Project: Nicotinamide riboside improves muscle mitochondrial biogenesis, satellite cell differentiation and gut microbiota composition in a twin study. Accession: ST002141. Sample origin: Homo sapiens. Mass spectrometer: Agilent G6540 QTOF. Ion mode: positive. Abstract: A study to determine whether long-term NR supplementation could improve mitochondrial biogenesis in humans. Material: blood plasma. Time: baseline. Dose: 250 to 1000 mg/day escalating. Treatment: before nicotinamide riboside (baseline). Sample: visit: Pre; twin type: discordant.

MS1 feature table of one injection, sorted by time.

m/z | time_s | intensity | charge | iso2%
649.250 | 39 | 1.3e3 | - | -
171.113 | 39 | 1.2e3 | - | -
203.064 | 39 | 1.0e3 | - | -
226.216 | 39 | 8.0e2 | - | -
1064.530 | 39 | 6.1e2 | - | -
1273.627 | 39 | 6.0e2 | - | -
963.480 | 39 | 5.7e2 | - | -
300.144 | 39 | 5.4e2 | - | -
440.374 | 40 | 5.3e2 | - | -
1583.168 | 40 | 9.0e2 | - | -
496.338 | 42 | 8.6e2 | - | -
256.177 | 43 | 1.7e3 | - | -
166.063 | 43 | 1.6e3 | - | -
690.543 | 43 | 9.6e2 | - | -
133.085 | 43 | 8.0e2 | - | -
1535.133 | 43 | 2.1e3 | - | -
89.060 | 43 | 1.3e3 | - | -
583.256 | 44 | 2.1e3 | - | -
1511.121 | 44 | 2.1e3 | - | -
826.595 | 44 | 2.0e3 | - | -
1482.088 | 44 | 1.3e3 | - | -
738.543 | 44 | 1.1e3 | - | -
825.570 | 44 | 1.0e3 | - | -
1580.158 | 44 | 7.7e2 | - | -
414.338 | 45 | 2.4e3 | - | -
172.133 | 45 | 2.2e3 | - | -
722.513 | 45 | 2.1e3 | - | -
142.159 | 45 | 2.1e3 | - | -
828.536 | 45 | 1.3e3 | - | -
823.633 | 45 | 1.3e3 | - | -
1484.101 | 45 | 1.2e3 | - | -
497.425 | 45 | 8.8e2 | - | -
162.127 | 45 | 8.0e2 | - | -
825.652 | 45 | 5.3e2 | - | -
213.098 | 45 | 1.6e3 | - | -
1550.128 | 45 | 1.4e3 | - | -
816.589 | 45 | 9.4e2 | 1 | -
170.154 | 45 | 9.0e2 | - | -
130.086 | 45 | 9.0e2 | - | -
854.572 | 45 | 5.3e2 | - | -
700.525 | 46 | 1.6e3 | - | -
1522.092 | 46 | 1.4e3 | 1 | -
820.525 | 46 | 1.2e3 | 1 | -
1498.086 | 46 | 6.9e2 | 1 | 98
836.544 | 46 | 6.8e2 | - | -
126.128 | 46 | 6.3e2 | - | -
515.413 | 46 | 1.6e3 | 1 | -
213.100 | 46 | 1.6e3 | - | -
511.328 | 46 | 1.4e3 | - | -
282.278 | 46 | 1.2e3 | - | -
738.512 | 46 | 1.1e3 | - | -
779.548 | 46 | 7.0e2 | - | -
441.789 | 47 | 2.0e3 | 2 | -
533.342 | 47 | 1.7e3 | 2 | -
192.139 | 47 | 1.7e3 | - | -
555.356 | 47 | 1.4e3 | - | -
799.550 | 47 | 1.1e3 | - | -
425.361 | 47 | 7.7e2 | - | -
577.369 | 48 | 1.1e3 | - | -
795.362 | 48 | 5.3e2 | - | -
496.421 | 48 | 2.1e3 | - | -
272.258 | 48 | 1.3e3 | - | -
532.440 | 48 | 1.3e3 | 1 | -
150.128 | 48 | 1.1e3 | - | -
168.066 | 48 | 1.0e3 | - | -
453.397 | 48 | 8.5e2 | - | -
186.186 | 48 | 6.3e2 | - | -
288.290 | 49 | 2.0e3 | - | -
425.367 | 49 | 1.2e3 | - | -
428.379 | 49 | 1.1e3 | - | -
243.135 | 49 | 8.6e2 | - | -
257.222 | 49 | 6.5e2 | - | -
110.060 | 49 | 5.7e2 | - | -
710.205 | 49 | 5.5e2 | - | -
720.573 | 49 | 5.2e2 | - | -
226.183 | 49 | 1.3e3 | - | -
309.298 | 49 | 8.0e2 | - | -
409.371 | 49 | 7.4e2 | - | -
155.076 | 49 | 6.8e2 | - | -
528.435 | 49 | 4.7e2 | - | -
169.133 | 49 | 4.3e2 | - | -
584.263 | 50 | 1.5e3 | - | -
386.291 | 50 | 1.3e3 | 1 | -
58.065 | 50 | 1.1e3 | - | -
227.175 | 50 | 1.1e3 | - | -
128.071 | 50 | 1.1e3 | - | -
257.175 | 50 | 1.1e3 | - | -
248.165 | 50 | 8.4e2 | - | -
716.349 | 50 | 7.9e2 | - | -
218.078 | 50 | 7.3e2 | - | -
127.087 | 50 | 6.5e2 | - | -
470.386 | 50 | 6.4e2 | - | -
144.102 | 50 | 5.9e2 | - | -
649.246 | 50 | 5.4e2 | - | -
208.132 | 50 | 4.7e2 | - | -
608.387 | 50 | 4.1e2 | - | -
682.364 | 51 | 2.2e3 | - | -
86.060 | 51 | 2.1e3 | - | -
336.318 | 51 | 1.2e3 | - | -
337.142 | 51 | 9.9e2 | - | -
319.129 | 51 | 6.9e2 | - | -
665.457 | 51 | 5.7e2 | - | -
157.169 | 51 | 4.8e2 | - | -
346.132 | 51 | 4.4e2 | - | -
394.314 | 51 | 4.2e2 | - | -
172.133 | 51 | 2.3e3 | - | -
490.352 | 51 | 2.2e3 | - | -
384.347 | 51 | 1.5e3 | - | -
195.149 | 51 | 1.2e3 | - | -
142.096 | 51 | 4.8e2 | - | -
537.536 | 52 | 1.2e3 | - | -
285.298 | 52 | 1.1e3 | - | -
399.360 | 52 | 1.0e3 | - | -
199.130 | 52 | 9.3e2 | - | -
466.353 | 52 | 9.3e2 | - | -
322.283 | 52 | 8.3e2 | - | -
363.310 | 52 | 8.3e2 | - | -
351.329 | 52 | 8.3e2 | - | -
182.154 | 52 | 6.6e2 | - | -
175.096 | 52 | 4.3e2 | - | -
266.174 | 52 | 4.2e2 | - | -
138.091 | 52 | 1.7e3 | - | -
330.137 | 52 | 1.2e3 | - | -
168.124 | 52 | 1.0e3 | - | -
1358.829 | 52 | 1.0e3 | 1 | -
718.556 | 52 | 5.9e2 | - | -
707.487 | 52 | 5.3e2 | - | -
822.637 | 52 | 5.2e2 | - | -
166.086 | 52 | 5.1e2 | - | -
159.157 | 52 | 4.9e2 | - | -
444.368 | 53 | 2.2e3 | - | -
775.577 | 53 | 1.9e3 | - | -
114.055 | 53 | 1.5e3 | - | -
923.014 | 53 | 1.1e3 | - | -
102.091 | 53 | 9.7e2 | - | -
391.283 | 53 | 8.5e2 | - | -
378.330 | 53 | 7.9e2 | - | -
340.351 | 53 | 6.3e2 | - | -
600.257 | 53 | 6.0e2 | - | -
418.266 | 53 | 5.6e2 | - | -
213.147 | 53 | 4.5e2 | - | -
346.222 | 54 | 2.3e3 | - | -
333.300 | 54 | 8.3e2 | - | -
565.567 | 54 | 6.9e2 | - | -
277.198 | 54 | 5.4e2 | - | -
334.307 | 54 | 4.5e2 | - | -
299.139 | 54 | 1.5e3 | - | -
391.288 | 54 | 7.9e2 | - | -
440.337 | 54 | 7.6e2 | - | -
139.123 | 55 | 2.1e3 | - | -
167.057 | 55 | 2.1e3 | - | -
308.294 | 55 | 2.0e3 | - | -
151.062 | 55 | 1.3e3 | - | -
755.360 | 55 | 1.2e3 | - | -
803.605 | 55 | 9.5e2 | - | -
137.114 | 55 | 9.3e2 | - | -
738.354 | 55 | 7.1e2 | - | -
181.132 | 55 | 7.1e2 | - | -
685.390 | 55 | 6.3e2 | - | -
287.234 | 55 | 5.4e2 | - | -
131.162 | 55 | 5.2e2 | - | -
182.082 | 56 | 1.4e3 | - | -
456.333 | 56 | 1.3e3 | - | -
833.648 | 56 | 1.2e3 | - | -
801.679 | 56 | 1.1e3 | - | -
777.589 | 56 | 8.0e2 | 1 | -
210.160 | 56 | 8.0e2 | - | -
242.222 | 56 | 7.8e2 | - | -
453.344 | 56 | 7.7e2 | - | -
321.217 | 56 | 7.3e2 | - | -
835.664 | 56 | 7.3e2 | 1 | -
364.141 | 56 | 6.8e2 | - | -
148.112 | 56 | 6.3e2 | - | -
828.699 | 56 | 5.9e2 | - | -
849.622 | 56 | 5.0e2 | - | -
825.680 | 56 | 4.9e2 | - | -
372.339 | 56 | 4.0e2 | - | -
244.191 | 56 | 2.1e3 | - | -
358.260 | 56 | 2.0e3 | - | -
145.099 | 56 | 9.7e2 | - | -
361.140 | 56 | 7.3e2 | - | -
557.445 | 56 | 6.8e2 | - | -
385.350 | 56 | 5.7e2 | - | -
139.050 | 56 | 5.5e2 | - | -
358.093 | 56 | 5.4e2 | - | -
171.148 | 56 | 4.9e2 | - | -
169.131 | 56 | 4.9e2 | - | -
216.196 | 56 | 4.4e2 | - | -
773.650 | 57 | 1.1e3 | 1 | -
779.606 | 57 | 1.0e3 | - | -
229.143 | 57 | 9.6e2 | - | -
496.171 | 57 | 7.2e2 | - | -
182.985 | 57 | 6.7e2 | - | -
804.608 | 57 | 6.3e2 | - | -
280.239 | 57 | 5.2e2 | - | -
800.674 | 57 | 1.8e3 | - | -
771.637 | 57 | 1.4e3 | - | -
251.128 | 57 | 7.7e2 | - | -
142.122 | 57 | 6.5e2 | - | -
172.096 | 57 | 6.3e2 | - | -
